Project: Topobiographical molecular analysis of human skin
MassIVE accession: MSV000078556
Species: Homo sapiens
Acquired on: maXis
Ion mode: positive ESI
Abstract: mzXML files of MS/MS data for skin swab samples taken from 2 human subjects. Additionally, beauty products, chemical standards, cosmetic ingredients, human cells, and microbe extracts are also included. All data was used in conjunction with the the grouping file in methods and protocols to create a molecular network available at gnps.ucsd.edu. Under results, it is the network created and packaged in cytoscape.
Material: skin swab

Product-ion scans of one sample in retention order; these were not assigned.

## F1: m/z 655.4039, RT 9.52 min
177.091 (256), 283.264 (146), 295.191 (252), 309.276 (999), 311.299 (172), 312.295 (159), 337.103 (389), 338.109 (221), 365.137 (155), 521.376 (358), 619.503 (177), 641.568 (172), 651.449 (177), 653.524 (225)

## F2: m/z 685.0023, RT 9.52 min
117.090 (571), 173.153 (999), 175.131 (744), 214.153 (459), 231.196 (438), 289.237 (489), 298.738 (927), 299.240 (469), 327.756 (571), 366.140 (724), 401.223 (469), 521.375 (612), 682.547 (601), 683.479 (642)

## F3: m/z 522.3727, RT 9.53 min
129.056 (636), 190.897 (545), 229.146 (500), 308.806 (522), 330.261 (522), 349.233 (954), 355.282 (908), 377.267 (999), 378.255 (772), 393.253 (590), 503.369 (522), 519.400 (863), 520.306 (590), 520.404 (659)

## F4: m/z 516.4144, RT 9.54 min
175.010 (40), 177.088 (67), 321.172 (42), 323.294 (39), 327.251 (526), 328.252 (94), 329.259 (30), 355.283 (999), 356.289 (351), 356.341 (31), 357.286 (37), 365.188 (37), 463.408 (30), 514.398 (37)

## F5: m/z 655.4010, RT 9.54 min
107.092 (76), 117.089 (79), 163.148 (84), 177.121 (79), 186.120 (82), 309.278 (999), 310.278 (90), 312.292 (135), 317.180 (98), 337.100 (231), 338.109 (310), 415.330 (82), 521.380 (110), 619.501 (82)

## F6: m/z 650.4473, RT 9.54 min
105.069 (79), 175.108 (88), 177.089 (200), 255.229 (125), 295.194 (90), 296.199 (83), 309.278 (83), 311.289 (156), 337.103 (999), 338.105 (224), 377.224 (119), 647.449 (108), 648.482 (112), 648.575 (97)

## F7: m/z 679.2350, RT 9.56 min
177.091 (127), 283.262 (67), 337.103 (611), 337.308 (85), 338.107 (88), 338.309 (36), 365.134 (999), 366.140 (232), 367.143 (56), 659.453 (32), 676.472 (107), 676.605 (35), 676.984 (37), 677.479 (51)

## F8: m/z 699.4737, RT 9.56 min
115.110 (61), 117.090 (22), 173.152 (45), 231.193 (25), 301.216 (31), 309.277 (78), 371.240 (22), 429.272 (29), 687.496 (27), 687.999 (37), 696.009 (806), 696.510 (999), 697.012 (537), 697.513 (167)

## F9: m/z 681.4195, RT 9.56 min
115.112 (39), 173.152 (87), 178.092 (75), 231.193 (108), 233.174 (52), 289.235 (51), 337.104 (420), 338.107 (126), 365.135 (999), 366.136 (208), 677.983 (40), 678.506 (78), 679.003 (66), 679.507 (56)

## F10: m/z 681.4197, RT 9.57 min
173.153 (142), 231.194 (122), 233.175 (51), 289.232 (48), 337.105 (496), 338.108 (170), 338.317 (66), 339.108 (50), 365.134 (999), 366.138 (334), 367.138 (61), 678.510 (66), 679.014 (53), 679.541 (81)

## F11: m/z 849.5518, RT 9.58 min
101.062 (463), 117.092 (405), 173.153 (376), 283.262 (565), 307.260 (391), 365.134 (608), 509.313 (999), 577.375 (985), 723.422 (941), 724.426 (999), 828.595 (550), 845.552 (521), 845.615 (463), 847.629 (405)

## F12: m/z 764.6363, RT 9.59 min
117.090 (119), 133.103 (122), 175.129 (110), 233.173 (110), 283.261 (999), 284.264 (268), 307.261 (241), 309.280 (98), 311.292 (369), 323.295 (190), 415.338 (125), 445.275 (104), 761.619 (110), 762.648 (149)

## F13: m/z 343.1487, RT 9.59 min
105.034 (448), 106.037 (44), 107.966 (66), 123.938 (80), 141.111 (54), 153.053 (54), 163.075 (999), 164.076 (370), 175.097 (40), 267.194 (40), 331.180 (40), 341.206 (44), 341.272 (38), 341.311 (38)

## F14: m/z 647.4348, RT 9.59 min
131.083 (138), 151.150 (98), 183.107 (98), 213.074 (108), 241.210 (98), 255.231 (189), 273.273 (105), 311.130 (111), 313.303 (142), 337.104 (999), 377.234 (128), 456.346 (118), 644.516 (122), 645.466 (338)

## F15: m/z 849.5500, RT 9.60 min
101.059 (385), 112.047 (385), 283.265 (275), 509.304 (752), 556.316 (247), 577.379 (376), 578.366 (357), 723.429 (999), 724.423 (458), 748.014 (238), 761.571 (257), 845.608 (513), 846.634 (440), 847.577 (330)

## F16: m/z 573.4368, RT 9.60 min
146.104 (83), 199.140 (83), 261.119 (90), 261.149 (86), 261.209 (86), 283.265 (140), 284.264 (86), 309.282 (104), 337.099 (97), 365.137 (158), 381.348 (86), 438.318 (108), 511.377 (90), 573.445 (999)

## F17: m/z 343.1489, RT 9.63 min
105.033 (341), 106.037 (95), 107.965 (48), 123.083 (55), 133.085 (48), 161.093 (55), 163.074 (999), 163.116 (44), 164.077 (114), 165.084 (46), 283.172 (44), 289.182 (46), 301.077 (50), 341.263 (53)

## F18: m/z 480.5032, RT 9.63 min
105.068 (448), 177.121 (448), 181.131 (469), 225.039 (428), 256.265 (999), 258.271 (408), 269.249 (408), 337.099 (734), 366.147 (611), 368.895 (408), 385.248 (469), 435.375 (795), 463.348 (408), 478.765 (408)

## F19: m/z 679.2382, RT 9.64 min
117.090 (58), 177.088 (45), 283.261 (162), 307.274 (57), 337.103 (822), 338.107 (197), 339.110 (45), 363.252 (46), 365.134 (999), 366.139 (296), 663.467 (48), 676.603 (53), 677.566 (60), 677.614 (59)

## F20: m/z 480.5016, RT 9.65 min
105.034 (292), 119.088 (232), 141.114 (999), 225.043 (292), 226.943 (305), 243.937 (244), 256.260 (451), 275.879 (244), 283.174 (256), 284.292 (244), 299.080 (280), 435.373 (353), 443.369 (244), 466.387 (244)

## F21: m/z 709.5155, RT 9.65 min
141.118 (31), 227.200 (20), 243.097 (21), 309.278 (195), 310.279 (42), 365.135 (999), 366.138 (287), 367.141 (51), 368.152 (20), 707.574 (55), 707.998 (27)

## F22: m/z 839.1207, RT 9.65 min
163.154 (273), 173.152 (622), 227.201 (999), 278.239 (424), 291.211 (415), 309.276 (462), 310.281 (330), 311.281 (547), 365.139 (292), 366.138 (283), 835.706 (585), 836.607 (396), 836.652 (302), 836.717 (358)

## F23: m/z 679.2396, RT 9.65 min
177.089 (35), 283.260 (94), 337.103 (391), 338.112 (74), 339.104 (36), 365.136 (999), 366.139 (287), 367.144 (34), 377.233 (32), 676.518 (33), 676.561 (47), 676.609 (60), 677.490 (47), 677.617 (48)

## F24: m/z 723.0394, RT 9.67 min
117.092 (166), 173.153 (199), 250.144 (166), 283.264 (999), 284.266 (231), 308.268 (146), 309.277 (276), 337.102 (166), 720.007 (235), 720.493 (211), 720.533 (154), 720.634 (548), 720.999 (219), 721.316 (361)

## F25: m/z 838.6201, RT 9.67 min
115.111 (957), 117.092 (379), 173.153 (473), 227.201 (673), 228.205 (421), 244.193 (358), 309.275 (610), 310.279 (494), 328.284 (347), 715.520 (347), 821.612 (326), 835.706 (999), 836.618 (315), 836.716 (389)

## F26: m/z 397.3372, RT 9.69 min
107.051 (436), 107.088 (436), 117.071 (399), 118.960 (381), 119.090 (436), 141.120 (472), 191.953 (381), 338.100 (545), 348.217 (472), 363.263 (490), 370.194 (399), 383.365 (381), 395.219 (381), 395.361 (999)

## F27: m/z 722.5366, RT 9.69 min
115.109 (230), 117.091 (333), 173.153 (765), 231.186 (177), 283.262 (999), 284.263 (206), 309.279 (189), 371.246 (181), 381.111 (386), 714.043 (169), 714.546 (185), 719.617 (206), 720.524 (255), 720.628 (798)

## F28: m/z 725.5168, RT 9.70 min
115.111 (66), 117.091 (92), 173.153 (179), 231.195 (60), 269.717 (45), 284.267 (43), 337.104 (74), 469.294 (47), 714.043 (51), 715.028 (49), 721.557 (57), 722.551 (688), 723.052 (999), 723.554 (459)

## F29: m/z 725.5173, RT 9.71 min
115.112 (84), 117.090 (112), 159.133 (45), 173.151 (121), 175.131 (80), 231.196 (58), 233.174 (62), 284.263 (53), 714.039 (45), 714.543 (125), 715.043 (39), 722.552 (751), 723.053 (999), 723.556 (454)

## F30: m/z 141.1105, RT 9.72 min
98.071 (53), 112.087 (350), 113.089 (59), 125.069 (78), 141.113 (999)

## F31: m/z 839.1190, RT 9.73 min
115.111 (999), 117.093 (366), 173.153 (738), 175.131 (281), 194.133 (196), 231.195 (235), 290.238 (255), 291.210 (209), 310.281 (268), 341.261 (261), 541.123 (255), 543.389 (209), 835.713 (313), 837.613 (438)

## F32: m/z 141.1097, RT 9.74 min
85.215 (51), 110.185 (59), 112.087 (319), 141.113 (999)

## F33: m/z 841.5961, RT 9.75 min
115.111 (157), 117.092 (103), 157.103 (70), 173.152 (314), 175.130 (108), 227.199 (148), 231.195 (132), 233.174 (121), 269.249 (74), 503.351 (70), 541.134 (74), 838.635 (851), 839.133 (999), 839.636 (592)

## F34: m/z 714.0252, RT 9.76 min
117.090 (142), 173.154 (415), 177.092 (173), 231.196 (312), 233.174 (175), 298.738 (195), 309.278 (248), 323.257 (159), 377.195 (134), 395.369 (128), 711.010 (178), 711.541 (167), 712.517 (217), 714.036 (999)

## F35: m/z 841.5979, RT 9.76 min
115.111 (178), 117.091 (54), 173.154 (157), 227.204 (54), 231.194 (111), 233.173 (135), 269.245 (47), 289.238 (89), 341.265 (52), 838.149 (49), 838.637 (580), 838.744 (48), 839.134 (999), 839.637 (554)

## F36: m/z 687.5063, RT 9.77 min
133.083 (117), 147.115 (62), 255.231 (94), 283.261 (270), 309.278 (999), 310.282 (285), 311.291 (89), 349.172 (85), 365.141 (79), 401.228 (94), 600.486 (68), 684.531 (93), 685.492 (136), 685.545 (145)

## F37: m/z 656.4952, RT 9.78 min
179.073 (189), 197.079 (103), 207.062 (126), 225.075 (999), 226.077 (182), 255.227 (86), 281.248 (107), 309.279 (300), 310.280 (77), 337.107 (90), 339.108 (141), 355.212 (122), 467.336 (540), 468.342 (270)

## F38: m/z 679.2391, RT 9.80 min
157.098 (28), 283.263 (64), 309.276 (35), 337.103 (377), 338.107 (84), 361.236 (29), 365.135 (999), 366.137 (182), 377.331 (26), 379.247 (26), 663.449 (48), 676.608 (32), 677.437 (35), 677.605 (41)

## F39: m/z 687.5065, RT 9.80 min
133.083 (68), 214.153 (62), 247.238 (75), 255.232 (107), 283.264 (97), 307.267 (105), 309.278 (999), 310.281 (241), 337.125 (59), 365.136 (72), 401.228 (88), 684.538 (176), 684.606 (95), 685.508 (145)

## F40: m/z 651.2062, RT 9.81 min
98.077 (35), 163.111 (35), 227.196 (53), 255.230 (113), 264.121 (67), 282.131 (73), 321.244 (40), 337.103 (999), 338.104 (253), 339.107 (57), 648.451 (39), 648.575 (57), 649.473 (37), 649.584 (46)

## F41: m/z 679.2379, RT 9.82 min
109.103 (24), 277.182 (24), 283.262 (52), 284.264 (41), 337.104 (482), 338.108 (176), 339.119 (26), 365.135 (999), 366.141 (202), 367.141 (41), 379.245 (45), 676.608 (36), 677.440 (32), 677.614 (51)

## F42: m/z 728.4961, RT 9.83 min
115.112 (27), 173.153 (82), 231.195 (28), 243.177 (39), 272.193 (22), 337.103 (35), 429.274 (25), 716.506 (32), 724.551 (26), 725.028 (696), 725.532 (999), 726.034 (511), 726.532 (189), 726.589 (39)

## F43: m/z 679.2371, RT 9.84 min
133.105 (21), 149.097 (28), 153.090 (23), 233.173 (27), 283.261 (76), 337.104 (541), 338.107 (118), 361.232 (21), 365.135 (999), 365.861 (22), 366.137 (276), 367.142 (71), 676.603 (38), 677.435 (73)

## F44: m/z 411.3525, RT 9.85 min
93.070 (396), 121.062 (396), 131.083 (547), 135.114 (434), 141.110 (490), 142.083 (415), 155.091 (434), 158.960 (999), 177.163 (585), 195.120 (471), 197.136 (415), 229.156 (471), 271.209 (396), 299.289 (471)

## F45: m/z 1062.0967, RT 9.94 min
97.063 (67), 98.071 (132), 112.086 (302), 117.070 (67), 141.113 (999), 142.114 (116), 147.081 (67), 234.921 (65), 257.132 (78), 329.196 (65), 432.038 (65), 720.810 (73), 761.411 (65), 894.565 (67)

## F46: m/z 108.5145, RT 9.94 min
90.010 (999), 98.012 (666), 98.963 (939), 98.990 (575), 99.014 (969), 100.010 (696), 101.016 (757)

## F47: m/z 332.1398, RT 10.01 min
105.032 (242), 106.038 (93), 116.124 (44), 141.957 (39), 149.059 (999), 150.061 (132), 151.057 (40), 187.876 (46), 201.853 (40), 253.133 (49), 255.089 (44), 276.983 (46), 284.954 (40), 292.885 (40)
